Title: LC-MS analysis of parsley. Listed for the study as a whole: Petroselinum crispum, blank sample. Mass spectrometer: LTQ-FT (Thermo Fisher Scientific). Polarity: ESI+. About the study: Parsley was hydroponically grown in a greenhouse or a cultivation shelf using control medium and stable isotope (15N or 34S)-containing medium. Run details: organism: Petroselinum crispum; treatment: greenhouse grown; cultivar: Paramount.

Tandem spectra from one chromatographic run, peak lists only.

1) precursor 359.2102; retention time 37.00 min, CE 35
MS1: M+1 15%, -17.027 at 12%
[342.109,100]
[341.368,19]
[329.245,1]
[309.103,1]

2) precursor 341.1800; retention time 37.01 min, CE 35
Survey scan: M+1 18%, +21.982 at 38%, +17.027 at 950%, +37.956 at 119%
[323.055,100]
[297.197,6]
[295.157,45]
[279.068,9]
[253.116,11]
[239.032,6]
[235.087,88]
[221.040,12]
[207.018,26]
[190.965,29]
[177.082,15]
[147.004,29]
[133.056,36]
[103.033,37]

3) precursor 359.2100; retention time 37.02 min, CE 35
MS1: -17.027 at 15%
[344.211,55]
[342.267,93]
[341.260,100]
[331.298,9]
[327.295,15]
[316.147,29]
[314.082,13]
[313.345,39]
[309.137,17]
[285.103,17]
[281.154,10]
[241.878,9]
[229.995,11]
[150.995,14]

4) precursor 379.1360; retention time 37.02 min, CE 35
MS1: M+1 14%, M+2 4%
[361.200,11]
[351.176,2]
[344.273,1]
[336.320,1]
[322.142,1]
[321.258,100]
[313.126,1]
[291.104,2]
[288.812,2]
[277.084,8]
[233.021,2]
[170.973,2]
[166.078,2]
[127.959,2]

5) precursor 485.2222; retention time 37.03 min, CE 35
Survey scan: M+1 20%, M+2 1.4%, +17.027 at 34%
[469.114,13]
[441.297,13]
[342.133,100]
[341.157,61]
[335.279,15]
[325.111,35]
[324.020,21]
[322.937,12]
[295.988,13]
[295.104,11]
[235.023,26]
[207.086,12]
[147.067,16]
[145.986,13]

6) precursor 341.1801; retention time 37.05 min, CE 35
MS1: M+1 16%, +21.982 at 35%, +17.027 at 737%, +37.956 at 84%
[323.024,100]
[297.162,7]
[294.986,43]
[279.116,8]
[253.041,13]
[239.142,7]
[234.985,93]
[220.972,13]
[207.054,22]
[190.940,26]
[177.081,13]
[146.904,27]
[133.043,38]
[102.935,40]

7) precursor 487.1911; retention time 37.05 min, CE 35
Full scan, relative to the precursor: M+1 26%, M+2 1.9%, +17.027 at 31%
[469.334,11]
[342.098,100]
[341.068,58]
[335.057,13]
[325.225,68]
[324.073,11]
[323.113,7]
[296.070,11]
[236.160,15]
[235.041,16]
[207.088,7]
[161.080,7]
[147.128,16]
[146.015,16]

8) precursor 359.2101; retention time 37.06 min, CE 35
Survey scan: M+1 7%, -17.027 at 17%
[342.226,100]
[341.220,10]

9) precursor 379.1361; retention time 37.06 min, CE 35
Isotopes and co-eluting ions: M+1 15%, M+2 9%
[370.991,2]
[361.157,11]
[360.362,3]
[336.340,3]
[321.226,100]
[304.081,2]
[288.908,2]
[277.151,11]
[275.105,2]
[225.160,1]
[212.042,2]
[180.968,4]
[166.173,2]
[125.138,2]

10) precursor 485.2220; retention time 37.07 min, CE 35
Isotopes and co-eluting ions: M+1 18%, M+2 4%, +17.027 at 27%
[443.342,14]
[342.236,92]
[341.298,100]
[335.042,22]
[325.083,17]
[324.221,23]
[323.318,9]
[296.169,10]
[295.258,13]
[236.117,16]
[235.117,33]
[208.212,11]
[146.956,15]
[145.981,14]

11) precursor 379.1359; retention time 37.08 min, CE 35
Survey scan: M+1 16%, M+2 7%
[361.290,7]
[360.357,4]
[342.183,1]
[336.242,2]
[332.997,1]
[321.244,100]
[277.090,12]
[257.272,2]
[171.025,2]

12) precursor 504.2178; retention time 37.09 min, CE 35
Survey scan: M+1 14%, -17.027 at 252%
[487.089,8]
[486.212,100]
[474.426,8]
[471.982,15]
[469.236,30]
[468.074,45]
[460.349,8]
[416.367,11]
[365.182,20]
[342.380,14]
[341.179,11]
[327.254,19]
[302.000,11]
[297.174,25]

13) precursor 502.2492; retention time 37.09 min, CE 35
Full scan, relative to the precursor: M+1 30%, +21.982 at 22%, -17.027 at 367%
[485.231,3]
[484.149,100]
[466.191,32]
[448.021,1]
[373.028,2]
[352.815,2]
[340.263,2]
[191.050,14]

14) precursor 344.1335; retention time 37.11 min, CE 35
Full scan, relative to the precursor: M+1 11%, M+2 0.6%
[327.128,3]
[308.854,18]
[181.970,9]
[180.116,10]
[164.963,100]
[146.953,64]
[118.983,1]

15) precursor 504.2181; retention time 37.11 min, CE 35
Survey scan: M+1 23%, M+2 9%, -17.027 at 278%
[487.220,5]
[486.157,100]
[472.166,9]
[469.178,22]
[468.186,31]
[387.314,4]
[375.176,6]
[357.240,7]
[342.023,9]
[327.339,22]
[324.278,8]
[302.231,16]
[297.188,13]
[190.906,6]

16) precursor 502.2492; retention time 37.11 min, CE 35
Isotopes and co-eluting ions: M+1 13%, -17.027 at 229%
[485.089,2]
[484.164,100]
[466.195,34]
[449.106,1]
[448.204,3]
[352.715,5]
[340.299,2]
[191.016,12]

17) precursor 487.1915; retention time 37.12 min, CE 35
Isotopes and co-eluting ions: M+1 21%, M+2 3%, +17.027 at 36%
[470.080,39]
[413.194,15]
[359.055,15]
[343.229,10]
[342.185,8]
[341.231,100]
[326.195,44]
[325.199,19]
[324.340,6]
[323.158,20]
[308.271,6]
[295.234,12]
[274.146,8]
[144.897,9]

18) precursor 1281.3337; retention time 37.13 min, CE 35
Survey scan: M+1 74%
[963.104,43]
[751.399,100]

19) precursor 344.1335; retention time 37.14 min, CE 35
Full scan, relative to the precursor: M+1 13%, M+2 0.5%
[327.085,3]
[326.248,1]
[308.994,16]
[308.144,2]
[181.894,9]
[180.083,12]
[164.949,100]
[146.972,68]
[119.123,1]

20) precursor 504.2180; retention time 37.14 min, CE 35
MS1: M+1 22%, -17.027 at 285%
[493.411,7]
[487.159,18]
[486.274,100]
[484.147,8]
[469.115,24]
[468.294,22]
[461.268,6]
[423.043,15]
[417.412,10]
[365.053,8]
[357.245,9]
[342.108,12]
[327.231,22]
[297.172,38]

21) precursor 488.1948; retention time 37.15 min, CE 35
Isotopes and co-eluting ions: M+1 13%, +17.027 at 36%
[478.505,7]
[471.355,8]
[470.179,39]
[413.267,19]
[399.093,7]
[359.199,25]
[343.174,15]
[341.189,100]
[326.229,56]
[325.187,23]
[324.261,8]
[323.160,29]
[308.320,8]
[145.006,8]

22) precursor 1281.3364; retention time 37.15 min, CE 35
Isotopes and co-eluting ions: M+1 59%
[648.958,100]
[372.367,88]

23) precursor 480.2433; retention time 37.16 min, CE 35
[471.346,1]
[462.108,8]
[436.199,2]
[408.373,1]
[350.420,1]
[349.255,7]
[319.272,7]
[318.167,100]
[317.085,37]
[151.086,2]

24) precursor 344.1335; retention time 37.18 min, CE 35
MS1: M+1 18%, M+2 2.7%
[327.288,4]
[308.947,14]
[308.307,4]
[181.965,8]
[179.975,11]
[164.910,100]
[146.930,69]
[119.035,1]

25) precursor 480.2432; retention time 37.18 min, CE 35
[469.284,2]
[462.208,7]
[444.134,2]
[399.222,1]
[349.273,8]
[319.242,5]
[318.159,100]
[317.166,42]
[232.055,2]
[151.150,2]

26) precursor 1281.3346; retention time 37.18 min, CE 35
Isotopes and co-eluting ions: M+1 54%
[1017.161,52]
[748.348,26]
[623.434,100]

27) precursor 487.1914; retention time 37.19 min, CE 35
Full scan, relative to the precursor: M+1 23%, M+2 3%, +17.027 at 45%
[470.077,49]
[452.217,8]
[413.118,26]
[359.191,29]
[341.194,100]
[326.179,66]
[325.135,14]
[323.259,38]
[295.161,14]
[274.183,7]
[258.809,8]
[235.152,9]
[223.072,8]
[144.916,11]

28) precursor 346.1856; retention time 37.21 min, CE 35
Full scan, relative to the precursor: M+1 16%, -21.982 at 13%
[334.292,47]
[328.040,75]
[326.222,48]
[325.103,100]
[302.122,25]
[300.207,82]
[299.202,20]
[285.067,39]
[258.059,27]
[179.169,22]
[167.217,41]
[164.819,54]
[148.966,32]
[147.122,16]

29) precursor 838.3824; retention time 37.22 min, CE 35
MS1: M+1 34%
[821.392,100]
[820.422,63]
[810.432,93]
[804.431,23]
[803.403,18]
[796.416,7]
[794.412,6]
[793.401,82]
[778.474,7]
[776.325,17]
[775.375,6]
[710.426,6]
[709.452,17]
[658.370,10]

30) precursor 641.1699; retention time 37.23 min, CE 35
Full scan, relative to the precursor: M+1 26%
[479.060,100]
[461.159,1]
[359.207,1]
[317.076,26]

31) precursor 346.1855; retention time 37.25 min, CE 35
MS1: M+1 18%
[333.859,41]
[329.177,18]
[328.161,42]
[325.105,100]
[318.052,14]
[316.185,20]
[314.195,10]
[309.782,8]
[300.135,61]
[287.959,16]
[168.009,9]
[167.028,24]
[165.071,28]
[149.112,29]

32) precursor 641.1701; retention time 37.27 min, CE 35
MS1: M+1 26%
[624.254,1]
[481.392,8]
[480.093,100]
[479.162,37]
[462.068,2]
[318.180,17]
[317.094,11]

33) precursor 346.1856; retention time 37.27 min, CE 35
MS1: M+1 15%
[334.738,13]
[329.114,8]
[328.210,51]
[326.197,26]
[325.077,100]
[319.265,12]
[316.098,8]
[300.087,36]
[287.262,7]
[182.134,12]
[166.070,7]
[164.866,8]
[148.922,6]
[148.010,9]

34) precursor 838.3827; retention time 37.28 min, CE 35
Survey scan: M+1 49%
[821.346,100]
[820.419,63]
[810.349,97]
[804.404,23]
[803.319,22]
[796.400,8]
[794.466,6]
[793.359,81]
[776.425,10]
[775.811,7]
[709.338,22]
[681.445,9]
[658.411,9]
[618.342,7]

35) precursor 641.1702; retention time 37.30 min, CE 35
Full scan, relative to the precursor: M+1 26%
[623.724,2]
[598.374,1]
[597.614,2]
[564.731,1]
[553.446,2]
[523.115,3]
[481.349,100]
[480.323,8]
[479.412,11]
[462.183,2]
[331.100,2]
[319.332,1]
[318.084,2]
[317.124,8]

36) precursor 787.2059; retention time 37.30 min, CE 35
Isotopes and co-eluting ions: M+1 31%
[287.031,100]

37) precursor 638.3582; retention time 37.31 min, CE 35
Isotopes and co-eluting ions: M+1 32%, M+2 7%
[459.208,100]
[441.139,1]
[415.291,2]
[371.323,2]
[353.051,1]
[309.110,1]
[265.074,1]
[220.984,1]

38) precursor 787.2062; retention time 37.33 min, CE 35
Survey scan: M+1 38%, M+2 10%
[287.051,100]

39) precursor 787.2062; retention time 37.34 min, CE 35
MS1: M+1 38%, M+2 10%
[288.064,48]
[287.074,100]

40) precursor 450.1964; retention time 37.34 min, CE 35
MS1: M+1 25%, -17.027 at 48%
[433.106,46]
[432.194,100]
[415.032,43]
[414.369,34]
[397.103,43]
[392.268,20]
[379.196,19]
[373.127,23]
[333.144,28]
[288.170,57]
[287.014,18]
[259.151,16]
[167.039,87]
[139.050,18]

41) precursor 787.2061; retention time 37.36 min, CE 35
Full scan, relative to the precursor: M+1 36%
[287.040,100]

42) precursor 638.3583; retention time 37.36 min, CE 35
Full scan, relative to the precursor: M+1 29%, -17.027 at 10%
[459.195,100]
[441.206,1]
[415.330,2]
[371.183,2]
[353.096,1]
[309.134,1]
[265.161,1]
[221.100,1]

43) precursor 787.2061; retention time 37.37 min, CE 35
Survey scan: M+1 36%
[288.049,43]
[287.141,100]

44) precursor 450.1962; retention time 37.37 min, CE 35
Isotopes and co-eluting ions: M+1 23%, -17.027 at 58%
[433.145,33]
[432.212,100]
[415.372,22]
[414.501,52]
[406.274,12]
[404.130,11]
[397.148,34]
[379.062,23]
[373.222,11]
[288.219,68]
[287.236,29]
[249.056,15]
[188.192,13]
[167.099,39]

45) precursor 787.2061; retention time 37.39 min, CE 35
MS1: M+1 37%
[288.050,39]
[287.080,100]

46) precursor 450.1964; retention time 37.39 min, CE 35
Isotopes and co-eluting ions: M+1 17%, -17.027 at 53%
[433.279,41]
[432.351,100]
[422.258,15]
[415.331,29]
[403.894,12]
[396.974,30]
[391.343,15]
[373.176,10]
[364.906,11]
[288.285,52]
[286.795,25]
[272.184,19]
[172.972,18]
[166.979,12]

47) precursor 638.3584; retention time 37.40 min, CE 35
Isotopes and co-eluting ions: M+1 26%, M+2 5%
[622.067,3]
[621.204,15]
[618.807,4]
[603.259,2]
[579.278,4]
[460.318,100]
[459.409,64]
[446.290,3]
[445.077,3]
[416.380,2]
[371.264,3]
[315.138,14]
[300.090,2]
[266.040,3]

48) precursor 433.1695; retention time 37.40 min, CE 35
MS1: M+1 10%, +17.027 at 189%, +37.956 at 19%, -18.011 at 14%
[419.342,13]
[415.345,100]
[405.999,14]
[405.091,68]
[397.385,16]
[388.415,22]
[373.988,19]
[371.194,30]
[351.211,15]
[349.168,96]
[333.220,18]
[332.058,18]
[294.714,18]
[263.106,14]

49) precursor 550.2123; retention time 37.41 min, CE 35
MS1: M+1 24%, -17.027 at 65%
[533.171,12]
[532.316,51]
[531.113,11]
[514.581,5]
[505.357,6]
[504.136,9]
[491.159,6]
[469.320,9]
[420.399,5]
[402.235,5]
[388.249,8]
[377.134,75]
[371.144,100]
[297.177,11]

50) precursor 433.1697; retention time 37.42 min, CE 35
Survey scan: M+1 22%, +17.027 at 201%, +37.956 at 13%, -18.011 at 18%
[415.184,60]
[405.219,43]
[392.093,8]
[389.327,17]
[387.038,34]
[374.126,24]
[359.221,12]
[349.203,100]
[335.105,8]
[322.933,14]
[295.307,26]
[271.202,25]
[253.263,21]
[138.903,12]

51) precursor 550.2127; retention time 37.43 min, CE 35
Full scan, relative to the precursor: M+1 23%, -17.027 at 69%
[540.753,7]
[533.095,10]
[532.329,80]
[531.328,11]
[515.287,10]
[514.308,17]
[496.964,10]
[491.327,12]
[394.845,8]
[388.101,12]
[377.034,100]
[373.132,8]
[371.222,77]
[370.441,13]

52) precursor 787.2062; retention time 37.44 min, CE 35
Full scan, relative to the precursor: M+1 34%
[289.052,40]
[288.046,70]
[287.086,100]

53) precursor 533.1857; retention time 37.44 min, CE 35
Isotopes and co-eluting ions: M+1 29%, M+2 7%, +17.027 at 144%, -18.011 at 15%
[515.312,70]
[497.372,13]
[475.276,27]
[472.963,28]
[469.757,11]
[452.241,10]
[385.934,10]
[379.360,9]
[371.295,13]
[357.314,36]
[348.017,8]
[336.165,8]
[307.146,10]
[285.058,100]

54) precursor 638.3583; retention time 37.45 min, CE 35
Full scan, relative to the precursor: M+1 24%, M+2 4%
[624.600,7]
[622.458,3]
[621.383,7]
[618.921,8]
[579.382,16]
[491.456,5]
[477.352,10]
[460.270,100]
[459.249,25]
[446.472,5]
[445.248,7]
[416.336,5]
[372.148,3]
[315.236,4]

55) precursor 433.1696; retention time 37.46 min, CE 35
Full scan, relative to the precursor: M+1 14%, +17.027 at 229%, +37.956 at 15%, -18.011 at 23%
[420.779,19]
[415.007,98]
[405.152,100]
[404.284,16]
[389.178,19]
[388.128,30]
[387.229,22]
[379.388,20]
[349.148,93]
[301.071,19]
[295.007,44]
[291.173,15]
[271.032,21]
[253.153,20]

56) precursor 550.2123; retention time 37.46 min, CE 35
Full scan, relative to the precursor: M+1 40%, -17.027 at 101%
[532.466,47]
[531.479,11]
[515.121,26]
[514.256,11]
[488.310,8]
[468.531,9]
[388.301,14]
[387.434,10]
[377.162,94]
[371.234,100]
[321.101,8]
[297.132,13]
[262.881,12]
[232.907,8]

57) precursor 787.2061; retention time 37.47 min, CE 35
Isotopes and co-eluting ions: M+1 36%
[289.083,46]
[288.065,67]
[287.071,100]

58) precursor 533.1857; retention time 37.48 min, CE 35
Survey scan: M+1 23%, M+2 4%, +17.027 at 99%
[516.246,44]
[515.270,100]
[503.148,21]
[497.260,38]
[471.129,20]
[401.938,23]
[401.077,27]
[386.953,21]
[371.239,25]
[357.310,36]
[335.344,26]
[309.339,21]
[285.126,51]
[234.087,20]

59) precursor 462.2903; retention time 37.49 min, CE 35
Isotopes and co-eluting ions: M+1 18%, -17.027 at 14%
[445.188,100]

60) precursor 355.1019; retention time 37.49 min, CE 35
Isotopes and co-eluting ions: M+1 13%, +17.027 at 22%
[338.398,1]
[337.112,100]
[327.041,5]
[318.945,3]
[313.362,1]
[309.022,1]
[289.037,1]
[259.044,1]
[193.009,29]
[174.811,1]
[163.014,66]
[128.888,1]

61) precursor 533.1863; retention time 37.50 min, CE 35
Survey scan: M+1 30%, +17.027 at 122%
[515.252,100]
[497.360,22]
[473.520,13]
[471.498,16]
[447.093,14]
[446.221,9]
[404.158,19]
[401.175,13]
[379.380,16]
[375.233,9]
[357.127,9]
[353.062,12]
[285.095,79]
[254.121,9]

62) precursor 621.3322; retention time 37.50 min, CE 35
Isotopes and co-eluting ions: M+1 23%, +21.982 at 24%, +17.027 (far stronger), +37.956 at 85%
[612.202,23]
[603.286,57]
[582.346,33]
[577.281,100]
[567.421,22]
[560.213,53]
[540.998,18]
[492.458,20]
[411.416,26]
[355.995,14]
[287.006,21]
[273.196,11]
[264.901,19]

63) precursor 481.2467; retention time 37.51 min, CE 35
[472.005,20]
[464.251,10]
[463.198,100]
[445.181,22]
[437.141,9]
[433.107,15]
[427.150,6]
[404.259,9]
[403.211,58]
[361.186,48]
[349.207,71]
[333.255,6]
[319.187,33]
[300.887,10]

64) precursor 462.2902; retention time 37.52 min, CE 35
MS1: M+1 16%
[445.227,100]

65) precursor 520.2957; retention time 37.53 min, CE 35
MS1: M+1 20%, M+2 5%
[341.167,100]
[253.189,1]
[220.979,1]
[177.081,2]

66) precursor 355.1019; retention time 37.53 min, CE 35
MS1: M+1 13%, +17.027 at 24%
[340.061,4]
[338.026,1]
[337.062,100]
[327.367,4]
[319.084,3]
[309.160,2]
[289.154,4]
[239.211,1]
[237.140,2]
[234.989,4]
[193.049,31]
[175.130,1]
[163.059,55]
[144.958,5]

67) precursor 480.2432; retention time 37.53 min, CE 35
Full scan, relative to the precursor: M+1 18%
[471.995,12]
[464.194,9]
[463.031,100]
[445.183,20]
[437.203,8]
[433.188,27]
[404.101,15]
[403.141,53]
[399.660,11]
[361.119,44]
[350.168,11]
[349.174,53]
[319.180,41]
[317.173,13]

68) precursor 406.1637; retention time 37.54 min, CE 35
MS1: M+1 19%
[388.117,25]
[378.230,3]
[360.427,1]
[313.086,2]
[308.278,2]
[284.938,3]
[277.055,11]
[259.151,100]
[178.901,2]
[156.118,3]

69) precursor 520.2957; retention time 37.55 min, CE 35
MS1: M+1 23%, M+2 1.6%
[341.142,100]
[297.185,1]
[253.180,1]
[177.048,2]

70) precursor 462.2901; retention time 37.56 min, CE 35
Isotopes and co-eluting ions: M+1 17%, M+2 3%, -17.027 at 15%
[445.231,100]

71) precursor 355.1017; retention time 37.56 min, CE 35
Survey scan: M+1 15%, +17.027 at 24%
[341.087,3]
[337.199,100]
[327.243,4]
[326.360,7]
[323.024,3]
[313.289,5]
[309.154,7]
[289.157,8]
[267.276,6]
[252.960,2]
[235.040,5]
[193.094,52]
[163.042,93]
[145.026,4]

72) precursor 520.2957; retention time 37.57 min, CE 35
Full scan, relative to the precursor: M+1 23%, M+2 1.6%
[503.304,2]
[342.164,100]
[341.323,68]
[298.268,1]
[254.104,1]
[253.280,1]
[176.954,2]

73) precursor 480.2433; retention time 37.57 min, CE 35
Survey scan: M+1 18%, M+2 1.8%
[472.264,16]
[463.165,100]
[445.533,15]
[437.104,22]
[433.126,32]
[403.146,39]
[400.029,21]
[399.316,14]
[361.179,64]
[350.363,12]
[349.159,39]
[319.151,68]
[318.258,20]
[294.726,10]

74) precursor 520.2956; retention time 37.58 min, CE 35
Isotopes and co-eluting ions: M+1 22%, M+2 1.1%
[341.148,100]
[297.207,1]
[253.161,2]
[177.095,2]

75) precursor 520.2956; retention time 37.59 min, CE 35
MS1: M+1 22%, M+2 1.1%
[342.180,100]
[341.136,62]
[254.214,1]
[253.077,1]
[178.006,1]
[177.080,2]

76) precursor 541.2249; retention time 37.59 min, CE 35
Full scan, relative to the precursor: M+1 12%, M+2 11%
[523.235,45]
[522.514,7]
[508.132,4]
[499.278,49]
[493.253,10]
[481.258,21]
[479.542,4]
[463.280,5]
[451.158,5]
[427.090,6]
[379.184,30]
[351.126,17]
[333.172,100]
[245.143,7]

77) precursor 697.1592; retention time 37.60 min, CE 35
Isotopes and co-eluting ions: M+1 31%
[679.190,7]
[678.350,2]
[661.027,2]
[642.951,3]
[625.111,2]
[535.024,20]
[517.170,5]
[473.179,3]
[449.026,99]
[431.052,2]
[395.131,2]
[353.205,2]
[329.013,3]
[287.059,100]

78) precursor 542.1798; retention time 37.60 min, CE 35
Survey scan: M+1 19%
[524.011,100]
[506.168,43]
[499.263,6]
[481.368,3]
[449.233,2]
[431.160,4]
[395.110,17]
[380.320,2]
[379.247,4]
[377.165,12]
[351.216,2]
[334.291,3]
[333.238,11]
[292.092,1]

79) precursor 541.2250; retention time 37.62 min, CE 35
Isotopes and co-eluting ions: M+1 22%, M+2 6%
[523.273,50]
[522.324,23]
[511.188,9]
[508.228,9]
[505.163,20]
[499.262,67]
[493.207,11]
[481.245,34]
[463.260,13]
[427.059,17]
[421.202,14]
[379.208,93]
[351.142,22]
[333.141,100]

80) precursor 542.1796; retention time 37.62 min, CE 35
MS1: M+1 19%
[524.041,100]
[506.101,35]
[499.330,2]
[481.151,2]
[480.265,1]
[431.089,3]
[403.120,4]
[395.093,10]
[379.254,10]
[377.103,7]
[351.319,2]
[334.251,3]
[333.192,14]
[248.982,2]

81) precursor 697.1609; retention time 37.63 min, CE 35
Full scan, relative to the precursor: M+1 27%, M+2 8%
[679.195,6]
[678.120,1]
[661.083,3]
[642.977,1]
[625.027,1]
[577.271,1]
[568.295,1]
[535.082,21]
[517.151,5]
[473.148,4]
[448.965,100]
[431.103,2]
[329.163,3]
[287.119,92]

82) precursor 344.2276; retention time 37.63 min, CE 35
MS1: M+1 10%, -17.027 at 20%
[327.106,100]
[308.929,2]
[165.063,8]
[146.916,5]

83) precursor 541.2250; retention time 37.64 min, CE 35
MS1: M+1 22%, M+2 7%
[523.292,43]
[522.199,11]
[511.183,7]
[508.180,8]
[505.299,6]
[499.294,14]
[493.263,6]
[481.005,8]
[463.259,7]
[427.100,6]
[420.151,10]
[379.234,56]
[333.211,100]
[245.050,9]

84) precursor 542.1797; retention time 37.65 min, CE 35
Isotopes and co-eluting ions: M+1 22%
[524.097,100]
[506.240,43]
[499.257,2]
[481.135,3]
[431.290,4]
[403.282,1]
[395.172,9]
[380.346,3]
[379.291,10]
[377.210,10]
[351.315,2]
[334.124,7]
[333.246,20]
[292.119,2]

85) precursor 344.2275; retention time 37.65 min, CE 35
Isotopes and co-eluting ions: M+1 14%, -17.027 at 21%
[327.173,100]
[182.080,1]
[165.072,6]
[146.983,4]

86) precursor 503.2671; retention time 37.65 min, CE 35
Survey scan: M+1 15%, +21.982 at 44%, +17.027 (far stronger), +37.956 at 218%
[494.533,22]
[485.120,100]
[473.303,17]
[467.182,18]
[457.255,22]
[405.285,14]
[374.215,27]
[371.171,69]
[356.299,25]
[353.220,21]
[341.090,22]
[335.179,41]
[325.203,18]
[227.091,22]

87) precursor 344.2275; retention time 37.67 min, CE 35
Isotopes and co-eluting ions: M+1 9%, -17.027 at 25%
[327.163,100]
[165.090,4]
[146.992,3]

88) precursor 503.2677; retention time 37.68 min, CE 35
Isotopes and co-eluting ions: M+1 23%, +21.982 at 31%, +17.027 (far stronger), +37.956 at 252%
[494.248,18]
[490.892,15]
[485.221,100]
[457.306,14]
[437.900,11]
[407.116,16]
[382.281,18]
[371.376,20]
[364.981,19]
[341.074,18]
[335.237,27]
[326.934,11]
[323.159,29]
[209.013,22]

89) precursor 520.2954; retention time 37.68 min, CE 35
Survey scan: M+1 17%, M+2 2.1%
[504.202,1]
[360.267,2]
[343.175,100]
[342.298,60]
[341.130,48]
[299.251,2]
[255.230,1]
[254.239,1]
[253.097,1]
[187.954,1]
[177.071,2]

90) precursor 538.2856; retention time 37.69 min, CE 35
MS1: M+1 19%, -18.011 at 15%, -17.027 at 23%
[528.963,23]
[520.111,100]
[500.307,21]
[494.478,52]
[493.269,16]
[479.162,29]
[460.365,54]
[451.404,33]
[423.248,26]
[406.183,16]
[377.251,79]
[376.233,79]
[345.760,17]
[340.160,29]

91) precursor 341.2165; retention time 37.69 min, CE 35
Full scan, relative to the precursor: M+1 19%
[323.022,11]
[309.118,3]
[297.170,18]
[265.003,8]
[253.162,27]
[234.952,10]
[220.999,17]
[209.126,4]
[190.862,8]
[177.046,38]
[146.972,100]
[133.038,51]
[116.970,2]
[102.922,50]
